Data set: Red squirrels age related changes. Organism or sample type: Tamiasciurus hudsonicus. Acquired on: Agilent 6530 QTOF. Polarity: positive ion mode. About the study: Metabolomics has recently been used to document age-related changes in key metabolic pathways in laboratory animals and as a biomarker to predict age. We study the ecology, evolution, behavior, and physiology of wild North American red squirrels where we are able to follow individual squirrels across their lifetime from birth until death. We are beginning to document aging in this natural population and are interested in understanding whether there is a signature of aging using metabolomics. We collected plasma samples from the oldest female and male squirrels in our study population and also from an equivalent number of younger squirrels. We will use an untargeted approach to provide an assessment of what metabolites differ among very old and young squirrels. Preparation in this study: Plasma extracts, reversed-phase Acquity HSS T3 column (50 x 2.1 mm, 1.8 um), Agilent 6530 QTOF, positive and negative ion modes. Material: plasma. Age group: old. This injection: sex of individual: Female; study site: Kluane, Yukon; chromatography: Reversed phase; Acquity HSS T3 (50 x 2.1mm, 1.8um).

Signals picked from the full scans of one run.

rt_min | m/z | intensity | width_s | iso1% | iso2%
1.61 | 307.045 | 1.2e4 | 14 | - | -
1.61 | 575.128 | 3.7e3 | 24 | - | -
1.62 | 432.234 | 3.6e3 | 4 | - | -
1.63 | 340.197 | 1.6e4 | 6 | 18 | -
1.63 | 278.125 | 3.8e3 | 5 | - | -
1.72 | 175.048 | 8.3e3 | 8 | - | -
1.72 | 105.529 | 4.4e3 | 6 | - | -
1.72 | 215.028 | 3.2e3 | 7 | - | -
1.73 | 130.073 | 6.2e3 | 7 | - | -
1.76 | 296.198 | 4.6e3 | 6 | 19 | -
1.76 | 237.087 | 4.5e3 | 9 | - | -
1.80 | 186.112 | 1.7e4 | 10 | 12 | -
1.80 | 128.071 | 3.5e3 | 17 | - | -
1.81 | 191.092 | 3.9e3 | 7 | - | -
1.82 | 499.165 | 9.4e3 | 9 | 22 | -
1.82 | 439.179 | 5.1e3 | 5 | 22 | -
1.82 | 145.085 | 3.8e3 | 7 | - | -
1.83 | 221.092 | 1.9e4 | 9 | 16 | 35
1.83 | 203.081 | 1.1e4 | 10 | 20 | 39
1.83 | 293.244 | 1.0e4 | 11 | - | -
1.83 | 154.061 | 5.0e3 | 6 | - | -
1.86 | 443.129 | 3.3e3 | 15 | 33 | -
1.87 | 152.057 | 1.7e4 | 6 | - | -
1.90 | 294.155 | 6.3e3 | 12 | - | -
1.91 | 230.096 | 3.6e3 | 11 | - | -
1.94 | 135.101 | 4.4e3 | 7 | - | -
1.95 | 157.083 | 9.3e3 | 6 | - | -
1.96 | 252.119 | 3.7e3 | 4 | - | -
2.02 | 262.165 | 1.1e4 | 6 | 17 | -
2.05 | 175.090 | 3.9e3 | 7 | - | -
2.06 | 174.112 | 5.8e3 | 9 | - | -
2.06 | 230.133 | 3.7e3 | 5 | - | -
2.09 | 220.100 | 4.4e3 | 10 | - | -
2.10 | 251.090 | 5.5e3 | 10 | - | -
2.10 | 158.003 | 4.4e3 | 48 | - | -
2.11 | 258.120 | 3.4e3 | 6 | - | -
2.13 | 139.037 | 7.3e3 | 9 | - | -
2.15 | 169.047 | 1.9e4 | 7 | - | -
2.16 | 252.123 | 5.9e3 | 8 | - | -
2.19 | 237.087 | 7.0e3 | 8 | - | -
2.21 | 144.066 | 1.0e4 | 17 | - | -
2.21 | 229.065 | 3.4e3 | 5 | - | -
2.22 | 229.062 | 3.7e3 | 3 | - | -
2.24 | 192.066 | 2.2e4 | 8 | 23 | -
2.26 | 289.090 | 5.8e3 | 14 | - | -
2.29 | 141.052 | 4.0e3 | 7 | - | -
2.30 | 101.060 | 5.9e3 | 7 | - | -
2.31 | 141.959 | 1.8e4 | 48 | - | -
2.31 | 153.064 | 9.6e3 | 4 | - | -
2.31 | 322.122 | 9.2e3 | 7 | 20 | 10
2.33 | 151.096 | 5.3e3 | 7 | - | -
2.36 | 285.083 | 4.6e3 | 5 | - | -
2.37 | 125.986 | 1.5e4 | 47 | - | -
2.41 | 172.977 | 7.8e3 | 47 | 10 | -
2.42 | 272.136 | 4.1e3 | 9 | - | -
2.42 | 247.130 | 3.7e3 | 4 | - | -
2.46 | 84.960 | 5.7e3 | 44 | - | -
2.46 | 182.985 | 4.3e3 | 48 | - | -
2.46 | 126.974 | 3.4e3 | 10 | - | -
2.52 | 174.078 | 1.8e4 | 5 | - | -
2.55 | 247.094 | 5.7e3 | 6 | - | -
2.56 | 131.016 | 1.8e4 | 8 | - | -
2.58 | 103.023 | 7.5e3 | 7 | 11 | -
2.58 | 100.081 | 6.2e3 | 8 | - | -
2.58 | 331.130 | 3.8e3 | 5 | 24 | -
2.59 | 188.088 | 1.3e4 | 4 | - | -
2.60 | 237.052 | 9.7e3 | 8 | 15 | 83
2.61 | 374.095 | 5.5e3 | 9 | 24 | -
2.61 | 141.019 | 3.4e3 | 5 | - | -
2.71 | 223.087 | 3.8e3 | 7 | - | -
2.71 | 132.102 | 6.8e3 | 40 | - | -
2.71 | 221.091 | 5.6e3 | 7 | - | -
2.72 | 122.057 | 3.4e3 | 4 | - | -
2.75 | 202.143 | 1.7e4 | 7 | - | -
2.76 | 230.096 | 7.4e3 | 11 | - | -
2.76 | 203.080 | 6.0e3 | 13 | - | -
2.78 | 118.086 | 6.1e3 | 58 | - | -
2.82 | 182.985 | 5.0e3 | 57 | 13 | -
2.85 | 232.155 | 1.6e4 | 16 | 13 | -
2.85 | 366.126 | 1.1e4 | 7 | 21 | 8
2.88 | 157.083 | 3.8e3 | 7 | - | -
2.90 | 225.044 | 1.0e4 | 10 | 12 | 7
2.90 | 207.032 | 5.4e3 | 7 | - | -
2.90 | 135.013 | 4.7e3 | 7 | - | -
2.90 | 242.070 | 4.7e3 | 11 | - | -
2.98 | 207.088 | 1.8e4 | 11 | 13 | 5
2.98 | 141.052 | 4.5e3 | 13 | - | -
2.98 | 229.072 | 3.4e3 | 9 | - | -
3.01 | 185.078 | 6.7e3 | 7 | 13 | -
3.02 | 100.076 | 4.5e3 | 8 | - | -
3.02 | 182.079 | 8.3e3 | 9 | - | -
3.02 | 160.097 | 5.9e3 | 8 | - | -
3.04 | 180.063 | 1.4e4 | 9 | - | -
3.04 | 158.081 | 9.0e3 | 9 | - | -
3.07 | 144.102 | 4.5e3 | 8 | - | -
3.08 | 146.117 | 3.2e3 | 7 | - | -
3.09 | 142.122 | 3.5e3 | 7 | - | -
3.15 | 382.180 | 2.2e4 | 6 | 22 | 7
3.15 | 190.143 | 1.6e4 | 11 | 12 | -
3.16 | 171.063 | 3.8e3 | 7 | - | -
